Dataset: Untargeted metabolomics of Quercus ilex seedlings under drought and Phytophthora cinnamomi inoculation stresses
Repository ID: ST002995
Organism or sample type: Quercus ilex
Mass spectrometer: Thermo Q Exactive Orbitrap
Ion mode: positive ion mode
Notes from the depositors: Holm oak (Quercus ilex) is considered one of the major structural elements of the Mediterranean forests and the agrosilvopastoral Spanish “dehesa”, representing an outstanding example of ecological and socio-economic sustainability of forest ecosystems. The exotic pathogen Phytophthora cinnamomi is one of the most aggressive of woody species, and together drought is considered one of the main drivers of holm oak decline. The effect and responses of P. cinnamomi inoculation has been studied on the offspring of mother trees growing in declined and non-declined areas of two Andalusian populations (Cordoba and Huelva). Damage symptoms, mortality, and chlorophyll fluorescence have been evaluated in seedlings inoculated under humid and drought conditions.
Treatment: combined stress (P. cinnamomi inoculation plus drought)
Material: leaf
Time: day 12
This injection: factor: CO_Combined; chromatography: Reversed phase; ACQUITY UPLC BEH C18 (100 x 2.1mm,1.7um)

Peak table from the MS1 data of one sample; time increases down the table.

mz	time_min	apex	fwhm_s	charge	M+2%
443.1900	5.51	1.4e6	3	1	-
389.1775	5.52	7.4e6	3	1	-
473.1984	5.52	3.9e6	4	-	-
361.1638	5.52	3.2e6	3	1	-
205.1431	5.52	3.1e6	3	1	-
341.1377	5.52	2.5e6	3	1	-
411.1617	5.52	2.2e6	3	1	-
575.2087	5.52	1.9e6	3	1	-
524.2481	5.52	4.6e6	3	1	-
397.1637	5.52	3.1e6	4	1	-
529.2034	5.53	9.2e6	3	1	9
579.2190	5.53	2.3e6	4	1	-
507.2214	5.53	2.1e6	3	1	-
435.1617	5.53	1.5e6	3	1	-
545.1618	5.53	6.4e6	3	1	-
289.0702	5.53	2.7e6	3	1	-
402.1835	5.53	1.9e6	3	2	-
571.1986	5.54	2.9e6	3	1	-
477.1933	5.55	7.9e6	3	1	3
597.2296	5.55	2.5e6	5	1	-
449.0705	5.55	2.3e6	3	1	-
339.1884	5.55	1.3e6	3	-	-
601.1175	5.55	2.4e6	3	1	-
163.1114	5.55	1.7e6	6	-	-
175.1477	5.55	1.5e6	3	-	-
169.1219	5.56	8.2e6	3	1	-
193.1584	5.56	6.4e6	3	1	-
109.1010	5.56	9.8e6	3	1	-
348.2011	5.56	9.3e6	3	1	-
151.1114	5.56	6.4e6	3	1	-
183.1376	5.56	3.3e6	3	1	-
376.2322	5.56	2.9e6	3	1	-
249.1456	5.56	2.5e6	3	1	-
207.0987	5.56	2.3e6	3	-	-
209.1532	5.57	5.5e6	3	-	-
533.2194	5.57	5.0e6	3	1	-
461.1620	5.57	2.6e6	3	1	-
433.1672	5.58	1.1e7	3	1	3
415.1575	5.58	4.2e6	4	1	-
137.1322	5.58	1.6e6	3	-	-
521.2005	5.58	1.4e6	3	1	-
303.0493	5.58	1.1e7	3	1	-
303.0130	5.58	7.5e6	4	1	-
585.2740	5.58	3.6e6	3	1	-
139.1114	5.58	3.4e6	3	1	-
270.2058	5.58	2.8e6	3	1	-
200.1430	5.58	2.7e6	2	1	-
301.0337	5.58	1.7e6	3	1	-
231.1586	5.58	1.4e6	3	-	-
93.0697	5.58	1.3e6	3	-	-
602.3006	5.58	1.3e6	3	1	-
193.1196	5.59	1.1e7	3	1	-
107.0853	5.59	5.2e6	3	1	-
293.1014	5.59	3.8e6	4	1	-
255.0898	5.59	1.9e6	3	-	-
432.1855	5.59	1.7e6	3	1	-
253.1404	5.59	1.7e6	3	-	-
153.1270	5.60	2.2e6	5	-	-
211.0933	5.61	1.6e6	4	-	-
601.2091	5.62	6.0e6	3	1	6
137.0594	5.62	3.0e6	5	1	-
171.1376	5.62	1.8e6	3	-	-
249.1093	5.62	8.0e6	2	1	-
167.0699	5.62	4.1e6	3	1	-
209.1170	5.62	4.0e6	3	1	-
273.0752	5.62	2.4e6	3	1	-
515.1880	5.62	2.3e6	3	1	-
435.1278	5.62	2.3e6	3	1	-
333.0938	5.62	1.5e6	3	-	-
411.1982	5.62	1.2e6	5	1	-
339.7669	5.62	1.2e6	3	2	-
437.1224	5.63	7.4e6	4	1	5
227.1273	5.63	3.6e6	3	1	-
133.1009	5.63	3.3e6	5	1	-
129.0543	5.63	2.8e6	3	-	-
225.1119	5.63	1.4e6	2	-	-
459.1041	5.63	2.0e6	3	1	-
191.1426	5.64	2.4e6	4	1	-
249.1456	5.64	2.7e6	3	1	-
517.0943	5.64	1.5e6	3	1	-
169.1220	5.65	5.7e6	3	-	-
619.2561	5.65	4.4e6	3	1	8
495.1124	5.65	3.5e6	3	1	-
597.2743	5.65	1.6e6	3	1	-
151.1114	5.65	9.5e6	3	1	-
109.1010	5.65	7.4e6	3	1	-
191.1038	5.65	5.8e6	3	1	-
555.2637	5.65	4.2e6	3	1	6
109.0646	5.65	3.5e6	3	1	-
405.3140	5.65	2.7e6	3	2	-
416.3049	5.65	2.3e6	3	2	-
317.1014	5.65	2.3e6	14	-	-
362.7695	5.65	1.6e6	3	2	-
297.1090	5.65	1.4e6	3	-	-
435.2218	5.65	1.3e6	4	-	-
457.2035	5.66	3.6e6	6	1	-
572.2902	5.66	1.9e6	3	1	-
165.0907	5.66	1.5e6	6	-	-
387.2006	5.67	2.7e6	3	1	-
147.0437	5.67	2.7e6	5	1	-
331.1533	5.67	1.7e6	4	1	-
421.1461	5.67	8.1e6	3	1	-
662.2220	5.67	1.4e6	3	1	-
467.1515	5.68	1.4e6	3	1	-
547.2352	5.68	1.3e6	4	1	-
598.2484	5.68	7.4e6	2	1	8
211.0961	5.68	2.5e6	8	1	-
114.0911	5.68	2.3e6	3	-	-
428.2118	5.68	2.2e6	2	-	-
288.2277	5.68	1.8e6	3	1	-
419.1693	5.69	1.1e7	3	1	4
265.1066	5.69	5.6e6	3	1	-
209.0805	5.69	4.6e6	6	1	-
205.0857	5.69	2.3e6	3	1	-
364.1959	5.69	2.1e6	3	1	-
145.0856	5.69	1.7e6	3	-	-
424.2169	5.69	1.7e6	3	1	-
330.1090	5.69	1.3e6	3	-	-
411.1854	5.69	1.3e6	3	-	-
571.1987	5.69	1.2e7	3	1	15
429.1726	5.69	8.3e6	4	1	-
369.1513	5.69	7.2e6	3	1	46
167.1063	5.69	6.6e6	3	1	-
121.1009	5.69	3.5e6	3	1	-
229.0855	5.69	2.3e6	3	1	-
335.1330	5.69	2.0e6	3	1	-
333.1326	5.69	1.7e6	3	1	-
303.1222	5.69	1.6e6	3	1	-
181.1220	5.69	1.5e6	4	-	-
389.1797	5.69	1.3e6	3	1	-
491.1627	5.70	8.5e6	3	1	5
469.1809	5.70	7.7e6	3	1	6
609.2296	5.70	2.8e6	3	1	-
327.1585	5.70	1.3e6	3	-	-
254.0674	5.70	2.3e6	3	2	-
486.2073	5.70	1.4e6	3	-	-
487.2140	5.71	5.2e6	8	1	-
209.1143	5.71	3.3e6	3	1	-
135.1165	5.72	7.1e6	3	1	-
595.2138	5.72	5.2e6	3	1	10
347.1483	5.72	4.5e6	4	1	-
345.1326	5.72	4.1e6	4	1	-
371.1671	5.72	2.4e6	3	1	-
350.2169	5.72	2.1e6	3	1	-
375.1431	5.72	4.5e6	4	1	-
411.1982	5.72	3.9e6	3	1	-
477.1933	5.72	2.6e6	3	1	-
227.1637	5.73	4.6e6	3	-	-
461.1772	5.73	1.3e6	2	-	-
451.1566	5.73	6.6e6	4	1	-
631.1281	5.73	1.6e6	3	1	-
445.1823	5.74	5.4e6	3	1	-
311.1483	5.74	1.4e6	8	-	-
353.1564	5.75	1.2e7	3	1	-
591.2612	5.75	6.3e6	4	1	7
303.0493	5.75	3.4e6	3	1	-
457.0732	5.75	3.3e6	3	1	-
569.2792	5.75	1.9e6	4	1	-
348.2010	5.75	1.7e6	3	1	-
289.1640	5.75	1.5e6	4	1	-
601.1176	5.75	1.2e7	3	1	8
433.2060	5.75	6.7e6	4	1	-
253.1429	5.75	1.5e6	4	-	-
328.2589	5.76	1.1e7	3	1	-
468.2430	5.76	8.2e6	3	1	4
415.1953	5.76	5.2e6	3	1	-
623.0995	5.76	2.8e6	3	1	-
397.1848	5.76	2.6e6	3	1	-
373.3166	5.76	1.3e6	3	-	-
571.1985	5.76	1.0e7	3	1	6
360.2549	5.76	6.0e6	3	2	-
697.5208	5.76	5.6e6	3	1	8
245.0853	5.76	2.3e6	3	2	-
427.1930	5.77	2.8e6	3	1	-
503.2087	5.77	1.8e6	8	1	-
129.0543	5.77	2.9e6	8	1	-
123.0801	5.77	2.0e6	7	-	-
225.1481	5.78	1.2e7	3	1	-
247.1300	5.78	7.9e6	3	1	-
423.2001	5.78	1.6e6	3	1	-
503.1512	5.78	1.2e6	3	1	-
431.1879	5.78	5.9e6	3	1	-
577.2243	5.78	2.7e6	3	1	-
426.2324	5.79	4.3e6	3	1	-
129.0543	5.79	3.1e6	2	-	-
481.1671	5.79	2.2e6	4	1	-
209.1143	5.79	6.3e6	3	1	-
477.1933	5.79	1.9e6	3	1	-
621.2718	5.79	1.3e6	3	1	-
627.2399	5.80	6.9e6	4	1	9
401.1585	5.80	2.3e6	3	1	-
603.2035	5.80	1.6e6	3	1	-
419.1692	5.80	1.4e6	3	1	-
435.2219	5.80	1.3e6	3	-	-
662.2218	5.80	1.3e6	3	1	-
429.1723	5.80	7.0e6	3	1	-
249.1456	5.80	5.8e6	4	1	-
109.0645	5.80	3.3e6	3	1	-
191.1037	5.80	2.1e6	4	-	-
389.1795	5.80	1.4e6	4	1	-
